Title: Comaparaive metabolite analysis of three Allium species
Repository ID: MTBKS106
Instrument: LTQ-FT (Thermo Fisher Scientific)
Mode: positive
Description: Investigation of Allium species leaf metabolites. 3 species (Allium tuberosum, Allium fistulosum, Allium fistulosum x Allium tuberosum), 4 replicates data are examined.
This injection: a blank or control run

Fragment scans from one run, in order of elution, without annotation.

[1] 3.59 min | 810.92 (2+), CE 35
{666.09, 15}
{680.01, 52}
{680.94, 5}
{722.61, 14}
{723.43, 3}
{736.59, 100}
{737.42, 16}
{788.15, 15}
{788.83, 3}
{793.54, 5}
{994.45, 3}
{1065.43, 7}
{1066.50, 4}
{1164.55, 14}
{1165.55, 11}
{1221.58, 7}
{1222.60, 4}

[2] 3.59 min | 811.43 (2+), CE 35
{666.12, 13}
{679.81, 28}
{680.56, 22}
{722.37, 5}
{723.14, 9}
{727.68, 4}
{736.55, 100}
{737.55, 21}
{788.11, 16}
{788.93, 5}
{793.19, 7}
{794.26, 6}
{801.78, 5}
{994.43, 4}
{1065.50, 8}
{1066.48, 4}
{1164.55, 16}
{1165.58, 9}
{1166.57, 3}
{1221.66, 6}
{1222.56, 3}

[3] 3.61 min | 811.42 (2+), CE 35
{308.21, 4}
{538.29, 3}
{666.06, 14}
{666.87, 3}
{680.10, 72}
{681.02, 17}
{722.60, 19}
{723.50, 6}
{727.62, 5}
{728.34, 4}
{736.31, 86}
{737.01, 100}
{737.92, 5}
{788.03, 26}
{789.12, 8}
{792.84, 5}
{793.67, 9}
{794.48, 5}
{801.90, 8}
{994.45, 5}
{1065.49, 10}
{1066.53, 7}
{1164.48, 24}
{1165.53, 17}
{1166.61, 7}
{1221.57, 11}
{1222.55, 7}
{1223.59, 4}

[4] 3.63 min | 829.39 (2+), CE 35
{344.19, 6}
{583.34, 100}
{584.38, 17}
{630.35, 5}
{631.96, 9}
{645.17, 4}
{664.13, 5}
{680.25, 10}
{692.40, 5}
{701.23, 14}
{707.59, 8}
{709.83, 14}
{710.51, 10}
{797.48, 5}
{808.57, 6}
{812.09, 20}
{820.71, 4}
{850.36, 8}
{960.28, 7}
{961.49, 5}
{978.47, 7}
{987.32, 5}
{1040.19, 5}
{1057.34, 11}
{1058.36, 37}
{1059.48, 12}
{1075.40, 22}
{1076.55, 11}

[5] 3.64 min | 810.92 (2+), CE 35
{308.18, 4}
{666.05, 17}
{666.93, 5}
{680.09, 75}
{680.90, 11}
{722.60, 20}
{723.56, 4}
{727.92, 7}
{736.38, 100}
{737.10, 71}
{780.20, 4}
{788.10, 27}
{788.86, 6}
{792.81, 4}
{793.65, 8}
{794.38, 4}
{801.64, 4}
{994.44, 8}
{1065.54, 10}
{1066.53, 6}
{1164.57, 22}
{1165.54, 12}
{1166.56, 4}
{1221.59, 11}
{1222.58, 7}

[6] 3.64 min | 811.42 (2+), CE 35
{456.45, 3}
{666.10, 17}
{667.12, 4}
{680.17, 55}
{680.98, 18}
{722.71, 12}
{723.69, 3}
{727.96, 9}
{736.66, 100}
{737.59, 20}
{788.34, 22}
{789.32, 7}
{792.84, 4}
{793.84, 6}
{801.84, 8}
{994.52, 4}
{1065.47, 7}
{1066.65, 4}
{1067.57, 3}
{1164.59, 16}
{1165.54, 15}
{1166.58, 3}
{1221.77, 5}
{1222.72, 6}

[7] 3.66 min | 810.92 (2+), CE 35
{308.16, 5}
{439.21, 3}
{666.08, 24}
{671.27, 5}
{679.86, 53}
{680.55, 36}
{722.66, 23}
{723.57, 3}
{727.57, 10}
{728.53, 4}
{736.33, 100}
{736.97, 89}
{788.16, 28}
{788.96, 4}
{793.21, 11}
{794.16, 8}
{801.63, 6}
{994.45, 7}
{995.53, 4}
{1065.51, 13}
{1066.55, 6}
{1164.56, 28}
{1165.52, 18}
{1166.65, 5}
{1221.50, 12}
{1222.59, 9}

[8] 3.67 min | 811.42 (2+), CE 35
{308.21, 4}
{538.14, 3}
{666.11, 25}
{667.01, 4}
{680.11, 79}
{681.02, 17}
{722.61, 25}
{723.67, 5}
{728.10, 9}
{736.29, 96}
{737.05, 100}
{737.96, 5}
{788.10, 25}
{789.06, 8}
{793.68, 13}
{794.57, 4}
{801.70, 10}
{802.57, 4}
{994.48, 7}
{995.42, 4}
{1065.48, 13}
{1066.53, 8}
{1164.58, 31}
{1165.64, 16}
{1166.58, 6}
{1221.60, 10}
{1222.68, 8}

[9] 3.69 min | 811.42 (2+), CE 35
{308.20, 4}
{538.37, 3}
{555.28, 4}
{666.07, 19}
{667.13, 4}
{680.10, 78}
{681.00, 17}
{722.69, 19}
{723.65, 5}
{727.70, 7}
{728.63, 4}
{736.29, 96}
{737.02, 100}
{737.96, 4}
{788.19, 28}
{788.86, 7}
{793.21, 14}
{794.04, 6}
{801.62, 9}
{994.50, 8}
{995.49, 3}
{1065.53, 12}
{1066.59, 7}
{1164.54, 28}
{1165.58, 18}
{1166.66, 4}
{1221.57, 12}
{1222.56, 6}

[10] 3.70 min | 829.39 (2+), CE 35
{344.39, 6}
{583.35, 100}
{584.35, 18}
{630.57, 5}
{632.05, 5}
{645.13, 4}
{664.31, 3}
{680.45, 8}
{692.48, 8}
{701.22, 9}
{707.41, 5}
{710.11, 24}
{808.40, 8}
{811.69, 8}
{812.37, 8}
{813.03, 5}
{820.90, 4}
{850.42, 8}
{943.23, 3}
{960.40, 5}
{961.49, 5}
{978.38, 8}
{1040.33, 5}
{1057.50, 12}
{1058.39, 39}
{1059.55, 11}
{1075.38, 25}
{1076.39, 9}

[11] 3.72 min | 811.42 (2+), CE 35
{308.22, 4}
{665.83, 7}
{666.57, 16}
{680.11, 71}
{681.01, 22}
{722.34, 10}
{723.16, 11}
{727.82, 7}
{728.84, 4}
{736.37, 76}
{737.00, 100}
{737.87, 10}
{788.06, 26}
{788.81, 7}
{793.16, 10}
{794.08, 11}
{801.34, 4}
{802.15, 5}
{994.48, 6}
{1065.40, 13}
{1066.52, 7}
{1164.57, 20}
{1165.49, 14}
{1166.54, 7}
{1221.62, 9}
{1222.64, 7}
{1223.64, 5}

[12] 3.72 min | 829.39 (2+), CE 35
{344.34, 5}
{583.37, 100}
{584.32, 13}
{632.00, 7}
{645.11, 7}
{664.31, 4}
{680.29, 10}
{692.49, 5}
{701.10, 10}
{707.51, 7}
{710.07, 33}
{797.72, 3}
{808.39, 6}
{811.96, 22}
{813.04, 5}
{821.14, 6}
{850.38, 5}
{876.46, 3}
{960.38, 5}
{961.38, 5}
{978.37, 6}
{987.46, 4}
{1040.32, 4}
{1057.51, 14}
{1058.40, 34}
{1059.48, 13}
{1075.42, 25}
{1076.46, 7}
